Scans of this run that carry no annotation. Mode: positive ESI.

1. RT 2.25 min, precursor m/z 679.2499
[365.1355,100%]
[337.1036,46%]
[366.1362,22%]
[338.1075,13%]
[367.1438,2%]
[163.0768,2%]

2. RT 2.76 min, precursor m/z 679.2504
[365.1364,100%]
[337.1042,53%]
[366.1400,21%]
[338.1068,9%]

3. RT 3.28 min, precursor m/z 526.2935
[526.2937,100%]
[267.1573,80%]
[181.0486,49%]
[265.1412,49%]
[283.1555,24%]
[365.1409,19%]
[268.1619,16%]
[337.1016,15%]
[338.0994,13%]
[269.1744,13%]
[247.0900,12%]

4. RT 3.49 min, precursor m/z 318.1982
[149.0597,100%]
[150.0626,87%]
[105.0329,45%]
[106.0368,22%]
[167.0332,12%]
[167.0706,12%]
[247.0766,10%]
[151.0642,8%]
[179.0261,5%]

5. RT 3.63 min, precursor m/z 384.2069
[384.2059,100%]
[89.0607,22%]
[381.7007,17%]
[382.2072,12%]
[181.0497,11%]

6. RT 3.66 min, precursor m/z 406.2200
[406.2197,100%]
[403.7109,16%]
[403.2141,11%]
[177.1115,11%]
[133.0849,10%]
[277.0963,8%]
[251.0818,7%]
[149.0605,6%]
[89.0593,5%]
[404.2168,5%]
[381.7032,5%]
[196.0867,4%]
[174.0757,4%]
[144.0789,4%]
[240.1175,3%]
[207.0597,3%]
[321.1158,3%]
[181.0414,3%]
[233.0710,3%]
[381.1993,3%]
[166.0900,3%]
[391.2075,3%]
[218.0980,3%]
[262.1281,3%]

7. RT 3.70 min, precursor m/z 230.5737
[105.0342,100%]
[215.0245,100%]
[197.0138,66%]
[149.0608,57%]
[179.0031,41%]
[95.0491,15%]
[160.9927,13%]
[106.0372,9%]
[150.0641,9%]
[216.0269,7%]
[77.0387,6%]
[163.0284,6%]
[119.0033,5%]
[198.0172,5%]
[181.0409,5%]
[180.0067,4%]
[56.9663,3%]
[217.0265,3%]
[145.0181,3%]
[117.0021,3%]
[184.0051,2%]
[219.0192,2%]

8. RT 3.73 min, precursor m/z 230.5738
[105.0343,100%]
[215.0246,88%]
[197.0140,61%]
[149.0613,53%]
[179.0035,32%]
[160.9920,13%]
[95.0493,12%]
[106.0389,10%]
[216.0286,8%]
[150.0645,8%]
[77.0380,6%]
[119.0016,4%]
[198.0185,4%]
[163.0284,3%]
[180.0070,3%]
[137.0137,3%]
[181.0394,3%]
[145.0176,3%]
[56.9667,3%]
[100.9927,2%]
[116.9993,2%]

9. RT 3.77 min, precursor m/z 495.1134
[285.0664,100%]
[215.0239,54%]
[267.0556,53%]
[303.0334,48%]
[181.0514,26%]
[197.0148,24%]
[301.0986,23%]
[151.0414,21%]
[305.0305,16%]
[286.0702,13%]
[179.0037,12%]
[279.1405,11%]
[285.0204,10%]
[185.0825,10%]
[249.0456,9%]
[297.1509,8%]
[304.0393,8%]
[283.0870,7%]
[388.1104,6%]
[319.1101,6%]
[153.0531,6%]
[160.9949,6%]
[283.1548,5%]
[302.1032,5%]
[295.0829,5%]
[233.0391,5%]
[268.0619,5%]
[224.0508,5%]

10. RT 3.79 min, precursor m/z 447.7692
[233.0800,100%]
[235.0853,84%]
[234.0836,69%]
[149.0621,26%]
[133.0876,26%]
[89.0590,22%]
[177.1116,18%]
[251.0831,12%]
[277.0942,12%]
[166.0933,11%]
[285.0698,10%]
[221.1434,10%]
[105.0346,9%]
[425.2235,9%]
[365.1501,9%]
[236.0971,6%]
[445.2393,6%]
[262.1233,6%]
[253.0714,6%]
[267.0546,6%]
[215.0209,5%]
[124.0797,5%]
[144.0796,5%]

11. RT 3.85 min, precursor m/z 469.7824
[89.0602,100%]
[133.0864,95%]
[177.1121,70%]
[261.1147,70%]
[467.2626,50%]
[144.0776,46%]
[149.0635,38%]
[233.0820,35%]
[468.2675,30%]
[262.1202,29%]
[277.0974,28%]
[197.0126,23%]
[218.0998,23%]
[166.0903,23%]
[251.0867,17%]
[131.0870,17%]
[215.0235,17%]
[285.0656,16%]
[334.1018,14%]

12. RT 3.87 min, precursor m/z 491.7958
[133.0862,100%]
[177.1133,60%]
[89.0607,48%]
[144.0783,41%]
[166.0913,25%]
[301.0967,20%]
[221.1400,15%]
[178.1171,12%]
[277.0994,12%]
[251.0803,11%]
[285.0596,11%]
[267.0551,11%]
[102.0685,11%]
[240.1127,11%]
[469.2498,10%]
[281.1779,10%]
[479.2469,10%]
[80.0543,9%]
[149.0624,8%]
[469.7455,8%]
[489.2714,8%]
[321.1263,8%]
[319.1106,8%]
[207.0546,7%]
[131.0723,7%]
[188.1066,7%]
[233.0773,7%]
[210.1205,7%]

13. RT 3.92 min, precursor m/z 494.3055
[133.0865,100%]
[89.0600,84%]
[177.1126,40%]
[102.0678,37%]
[285.0695,33%]
[124.0825,30%]
[267.0567,30%]
[215.0237,28%]
[491.2596,26%]
[337.1083,24%]
[105.0335,23%]
[492.2662,21%]
[303.0124,18%]
[491.7780,17%]
[80.0544,17%]
[286.0682,15%]
[233.0821,15%]
[197.0081,13%]
[218.1040,13%]
[134.0885,12%]

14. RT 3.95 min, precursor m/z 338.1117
[338.1118,100%]
[215.0210,49%]
[197.0148,45%]
[336.1867,30%]
[105.0342,28%]
[179.0013,19%]
[267.0522,16%]
[285.0688,15%]
[159.1187,14%]

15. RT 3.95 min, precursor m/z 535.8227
[133.0870,100%]
[177.1133,80%]
[89.0602,46%]
[144.0783,40%]
[166.0912,24%]
[124.0804,24%]
[221.1402,20%]
[102.0696,15%]
[188.1061,14%]
[337.1069,10%]
[240.1139,10%]
[347.1671,9%]
[134.0892,9%]
[146.0922,8%]
[155.0987,8%]
[277.1001,7%]
[533.2885,7%]
[287.1483,6%]
[233.0772,6%]
[393.2176,6%]
[325.1301,6%]
[477.2384,6%]
[265.1603,5%]
[175.0982,5%]
[178.1154,5%]
[323.1573,5%]
[513.2903,5%]

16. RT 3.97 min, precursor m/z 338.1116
[338.1120,100%]
[275.0604,42%]
[257.0498,24%]
[336.1826,23%]
[105.0359,23%]
[215.0261,22%]
[197.0147,20%]
[201.0289,19%]
[285.0639,18%]
[277.1034,18%]
[297.0313,15%]

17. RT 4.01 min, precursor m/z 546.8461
[337.1082,100%]
[338.1117,22%]
[133.0872,11%]
[233.0814,9%]
[89.0605,4%]
[177.1141,4%]
[339.1149,3%]

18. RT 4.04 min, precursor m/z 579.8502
[133.0867,100%]
[89.0601,45%]
[177.1130,44%]
[144.0788,39%]
[166.0948,26%]
[267.1603,24%]
[337.1057,22%]
[221.1399,17%]
[366.1425,15%]
[188.1036,14%]
[102.0682,11%]
[131.0701,9%]
[155.0989,8%]
[338.1094,8%]
[365.1406,8%]
[267.1250,7%]
[283.1801,7%]
[265.1529,7%]
[134.0918,7%]
[285.0683,7%]
[133.0604,7%]
[240.1156,6%]
[349.1893,6%]
[551.3087,6%]
[577.3416,6%]
[146.0971,6%]
[149.0651,5%]
[215.0235,5%]

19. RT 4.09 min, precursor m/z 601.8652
[133.0876,100%]
[89.0606,67%]
[177.1156,57%]
[407.0617,41%]
[102.0679,40%]
[124.0828,40%]
[337.1068,38%]
[221.1413,28%]
[144.0781,24%]
[365.1384,23%]
[155.1023,21%]
[166.0908,16%]
[149.0620,15%]
[409.0526,13%]
[408.0716,12%]
[210.1196,10%]

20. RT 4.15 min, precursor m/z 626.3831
[623.0370,100%]
[624.0383,24%]
[541.0129,9%]
[622.0341,5%]
[133.0874,4%]
[478.9984,3%]
[477.9936,3%]
[89.0588,2%]
[393.9766,2%]
[542.0121,2%]

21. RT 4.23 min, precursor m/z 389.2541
[389.2538,100%]
[105.0357,6%]
[337.1084,5%]
[387.2343,5%]
[217.0845,4%]

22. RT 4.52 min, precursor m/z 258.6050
[105.0338,100%]
[215.0246,48%]
[163.0765,42%]
[197.0136,30%]
[179.0023,18%]
[106.0381,8%]
[160.9925,8%]
[233.0354,4%]
[95.0493,4%]
[164.0779,4%]
[211.0282,4%]
[191.0630,3%]
[216.0282,3%]
[198.0183,3%]
[229.0379,2%]
[77.0395,2%]
[209.0718,2%]
[193.0178,2%]
[180.0056,2%]

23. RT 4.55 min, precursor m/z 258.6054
[105.0338,100%]
[215.0244,43%]
[163.0764,43%]
[197.0136,32%]
[179.0012,17%]
[106.0377,11%]
[160.9916,7%]
[95.0494,6%]
[216.0260,5%]
[164.0783,5%]
[77.0388,4%]
[211.0303,4%]
[56.9674,3%]
[233.0361,3%]
[229.0373,3%]
[193.0205,2%]
[198.0139,2%]

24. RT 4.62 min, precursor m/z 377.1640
[258.1036,100%]
[215.0245,54%]
[295.0877,48%]
[197.0142,37%]
[197.0844,25%]
[313.0966,25%]
[105.0332,19%]
[179.0029,18%]
[160.9921,9%]
[191.0591,9%]
[209.0696,9%]
[145.0705,8%]
[206.0899,8%]
[296.0925,8%]
[277.0764,7%]
[259.1041,5%]
[154.0766,4%]
[314.1027,4%]
[216.0277,4%]
[233.0340,4%]
[157.0534,4%]
[255.0540,4%]
[237.0439,4%]
[163.0738,3%]
[198.0173,3%]
[260.0995,3%]
[173.0508,3%]
[319.0478,2%]

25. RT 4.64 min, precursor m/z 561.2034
[323.0820,100%]
[341.0918,84%]
[313.0984,64%]
[295.0877,49%]
[215.0240,30%]
[197.0144,26%]
[342.0961,19%]
[261.1131,18%]
[324.0875,14%]
[296.0933,10%]
[314.1046,10%]
[255.0517,8%]
[277.0786,8%]
[179.0021,7%]
[237.0445,4%]
[399.1147,4%]
[337.1041,4%]
[323.1481,4%]
[323.1840,4%]
[515.1930,4%]
[262.1172,4%]
[364.1090,3%]
[278.0860,3%]
[559.3273,3%]
[321.1737,3%]
[191.0579,3%]
[516.2004,3%]
[343.0983,2%]

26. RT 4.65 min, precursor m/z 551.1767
[331.0634,100%]
[313.0981,91%]
[295.0882,76%]
[215.0248,56%]
[333.0598,30%]
[197.0153,28%]
[313.0552,22%]
[332.0685,13%]
[179.0026,12%]
[314.1037,12%]
[296.0913,12%]
[277.0775,11%]
[515.2045,11%]
[261.1149,7%]
[255.0550,7%]
[160.9939,7%]
[399.1172,7%]
[315.0498,6%]
[163.0768,6%]
[244.0907,5%]
[338.1105,5%]
[549.3403,5%]
[337.1065,5%]
[309.2071,4%]
[237.0436,4%]
[233.0406,4%]
[549.3108,4%]
[549.3924,4%]

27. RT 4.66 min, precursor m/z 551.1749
[331.0659,100%]
[313.0981,99%]
[295.0872,65%]
[215.0224,45%]
[197.0155,37%]
[333.0599,36%]
[163.0766,21%]
[179.0039,18%]
[313.0548,17%]
[332.0686,13%]
[337.1035,13%]
[338.1120,13%]
[261.1093,13%]
[515.1968,13%]
[296.0936,12%]
[315.0464,11%]
[549.3463,8%]
[160.9909,7%]
[255.0544,7%]
[549.3050,7%]
[417.1248,7%]
[314.1105,7%]
[399.1129,6%]
[237.0474,6%]
[315.1231,6%]
[277.0731,5%]

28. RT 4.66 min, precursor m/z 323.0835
[215.0242,100%]
[197.0152,69%]
[179.0040,27%]
[160.9897,12%]
[313.0974,12%]
[217.0307,6%]
[295.0850,6%]
[216.0296,6%]
[321.2082,5%]
[105.0354,5%]

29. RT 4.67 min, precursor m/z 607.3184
[387.2091,100%]
[369.1979,42%]
[366.1425,18%]
[388.2097,18%]
[365.1415,17%]
[261.1117,10%]
[370.2023,9%]
[351.1864,8%]
[262.1154,7%]
[367.1453,6%]
[287.1191,5%]
[247.0890,5%]
[269.1038,4%]
[367.2122,4%]
[607.3155,3%]
[389.2100,3%]
[391.1973,3%]
[333.1692,2%]
[368.1509,2%]
[605.3878,2%]

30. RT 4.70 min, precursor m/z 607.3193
[387.2089,100%]
[369.1995,75%]
[366.1412,34%]
[365.1404,25%]
[388.2108,20%]
[370.2023,17%]
[261.1104,13%]
[287.1182,10%]
[351.1878,9%]
[247.0874,9%]
[269.1075,8%]
[367.1458,7%]
[607.3217,6%]
[262.1099,6%]
[389.2091,4%]
[367.2101,4%]
[371.1960,3%]
[288.1265,3%]
[229.0787,3%]
[337.1047,3%]
[273.1038,3%]
[605.3669,3%]
[369.0914,2%]
[353.2382,2%]
[385.1903,2%]
[352.1900,2%]

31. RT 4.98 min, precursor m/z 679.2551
[365.1383,100%]
[337.1064,58%]
[366.1413,22%]
[338.1102,13%]
[367.1171,10%]
[351.2168,6%]
[285.1044,5%]
[337.0507,3%]
[385.1916,3%]
[247.0857,2%]
[352.2199,2%]

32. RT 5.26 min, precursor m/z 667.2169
[337.1064,100%]
[353.1026,97%]
[609.2551,52%]
[549.2388,24%]
[338.1096,18%]
[354.1035,18%]
[227.1425,15%]
[489.2121,15%]
[610.2559,11%]
[622.0353,9%]
[429.1889,9%]
[287.1682,7%]
[369.1725,6%]
[228.1532,6%]
[550.2404,6%]
[347.1899,5%]
[169.1053,4%]
[665.3691,4%]
[245.1575,4%]
[353.2017,4%]
[335.2297,4%]
[351.1830,4%]
[95.0477,4%]
[609.1818,4%]
[339.1170,4%]
[185.1344,3%]
[371.1728,3%]
[335.1929,3%]

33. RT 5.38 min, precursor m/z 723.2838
[409.1655,100%]
[410.1679,25%]
[337.1080,12%]
[411.1708,4%]
[338.1071,3%]
[335.2238,3%]

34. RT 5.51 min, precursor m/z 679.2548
[365.1379,100%]
[337.1065,45%]
[366.1422,18%]
[338.1123,8%]
[385.1919,5%]
[367.1451,4%]
[409.1646,3%]
[335.2202,3%]
[351.1652,2%]
[371.2132,2%]

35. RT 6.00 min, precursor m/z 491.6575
[334.0981,100%]
[149.0603,53%]
[105.0335,30%]
[475.1087,28%]
[335.1011,13%]
[371.0824,12%]
[215.0238,9%]
[389.0928,9%]
[285.0664,8%]
[476.1127,8%]
[197.0135,6%]
[267.0556,6%]
[150.0632,6%]
[179.0029,3%]
[345.0666,3%]
[273.0791,3%]
[372.0854,2%]
[336.0946,2%]
[106.0370,2%]

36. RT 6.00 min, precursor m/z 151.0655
[105.0353,100%]
[95.0490,33%]
[77.0381,21%]
[149.0601,19%]
[106.0379,19%]
[96.0521,3%]
[78.0414,2%]

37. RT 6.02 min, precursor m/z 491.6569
[334.0980,100%]
[149.0603,54%]
[105.0335,29%]
[475.1087,27%]
[335.1008,13%]
[371.0820,12%]
[215.0242,9%]
[389.0933,9%]
[285.0658,8%]
[476.1120,7%]
[197.0137,6%]
[267.0564,6%]
[150.0635,5%]
[179.0023,4%]
[345.0670,3%]
[273.0782,2%]
[106.0364,2%]
[372.0864,2%]
[336.0952,2%]

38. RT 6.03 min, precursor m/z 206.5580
[105.0350,100%]
[197.0132,99%]
[179.0027,55%]
[160.9915,27%]
[150.9850,19%]
[95.0491,18%]
[198.0158,14%]
[168.9955,11%]
[56.9667,9%]
[77.0368,8%]
[116.9996,8%]
[106.0373,7%]

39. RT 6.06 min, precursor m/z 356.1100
[149.0600,100%]
[105.0332,40%]
[119.0484,20%]
[215.0229,15%]
[197.0138,11%]
[150.0630,6%]
[267.0566,6%]
[285.0658,5%]
[178.9989,5%]
[311.0805,5%]
[106.0368,3%]
[95.0478,3%]
[291.2342,3%]
[105.0073,2%]
[163.0278,2%]
[160.9924,2%]

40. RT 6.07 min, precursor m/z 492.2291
[334.0980,100%]
[149.0603,60%]
[105.0334,31%]
[475.1086,27%]
[371.0822,12%]
[335.1001,11%]
[215.0236,10%]
[285.0666,9%]
[389.0931,8%]
[476.1125,7%]
[197.0134,7%]
[150.0636,6%]
[267.0560,6%]
[345.0660,3%]
[179.0029,3%]
[106.0373,2%]
[273.0775,2%]
[372.0849,2%]
[336.0963,2%]

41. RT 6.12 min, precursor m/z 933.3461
[619.2270,100%]
[620.2308,34%]
[637.2377,11%]
[621.2294,10%]
[469.0497,8%]
[669.3319,4%]
[638.2394,3%]
[373.2281,3%]
[622.2295,3%]

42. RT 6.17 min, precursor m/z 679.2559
[365.1378,100%]
[337.1066,53%]
[366.1424,25%]
[338.1113,11%]
[387.0749,4%]
[677.4510,3%]
[405.0886,3%]
[367.1443,3%]
[353.1030,3%]

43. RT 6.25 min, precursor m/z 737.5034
[737.5049,100%]
[734.3160,5%]
[337.1092,3%]
[735.4752,3%]
[674.2776,2%]
[735.3234,2%]

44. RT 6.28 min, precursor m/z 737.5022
[737.5044,100%]
[365.1368,5%]
[735.4868,5%]
[337.1032,4%]
[337.2328,4%]
[734.3227,3%]

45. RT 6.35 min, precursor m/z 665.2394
[351.1221,100%]
[337.1067,73%]
[352.1261,23%]
[338.1097,14%]
[371.2119,3%]
[353.1271,3%]
[369.1948,2%]
[339.1136,2%]

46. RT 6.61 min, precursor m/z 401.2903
[401.2903,100%]
[163.0730,12%]
[399.3070,9%]
[105.0338,8%]
[197.0132,7%]
[215.0253,4%]
[216.0292,4%]

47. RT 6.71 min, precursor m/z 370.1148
[105.0331,100%]
[163.0750,45%]
[253.0172,10%]
[106.0376,6%]
[95.0488,5%]
[212.9849,4%]
[357.0446,3%]
[209.0245,3%]
[317.0099,3%]
[368.1470,3%]
[77.0383,3%]
[311.0574,2%]
[367.1424,2%]
[150.9866,2%]
[164.0787,2%]
[235.0019,2%]

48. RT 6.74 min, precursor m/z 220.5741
[215.0234,100%]
[105.0338,85%]
[197.0137,59%]
[179.0027,41%]
[150.9843,29%]
[95.0506,16%]
[160.9912,12%]
[168.9978,11%]
[216.0259,9%]
[117.0017,6%]
[106.0384,6%]
[77.0376,5%]
[149.9862,4%]
[151.9858,4%]
[165.9932,3%]

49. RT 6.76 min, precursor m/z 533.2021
[163.0759,100%]
[503.1393,88%]
[362.1287,88%]
[105.0334,82%]
[399.1133,57%]
[301.1103,31%]
[521.1489,30%]
[504.1429,29%]
[215.0233,16%]
[381.1031,16%]
[400.1170,15%]
[363.1320,11%]
[164.0789,10%]
[197.0129,10%]
[522.1531,10%]
[149.0605,9%]
[106.0369,8%]
[179.0025,6%]
[505.1447,6%]
[319.0494,5%]
[313.0995,5%]
[295.0861,4%]
[209.0659,4%]
[249.0968,4%]
[359.0822,4%]
[240.0933,4%]
[341.0730,3%]
[382.1049,3%]

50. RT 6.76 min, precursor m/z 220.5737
[215.0239,100%]
[105.0337,86%]
[197.0121,79%]
[179.0011,28%]
[160.9909,26%]
[150.9846,24%]
[106.0366,13%]
[168.9959,12%]
[95.0475,12%]
[77.0398,8%]
[132.9746,5%]
[216.0271,5%]
[187.0073,5%]
[163.0748,4%]
[219.0260,4%]
[198.0182,4%]
[148.9905,4%]

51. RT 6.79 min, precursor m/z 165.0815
[105.0350,100%]
[95.0491,29%]
[77.0380,15%]
[106.0380,12%]
[96.0528,3%]

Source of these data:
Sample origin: Homo sapiens
Acquired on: maXis
Preparation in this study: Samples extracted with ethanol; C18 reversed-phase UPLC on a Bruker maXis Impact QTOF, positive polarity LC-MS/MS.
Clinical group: healthy late preterm infant
Material: skin swab
Method: C18 RP-UPLC maXis Impact positive mode
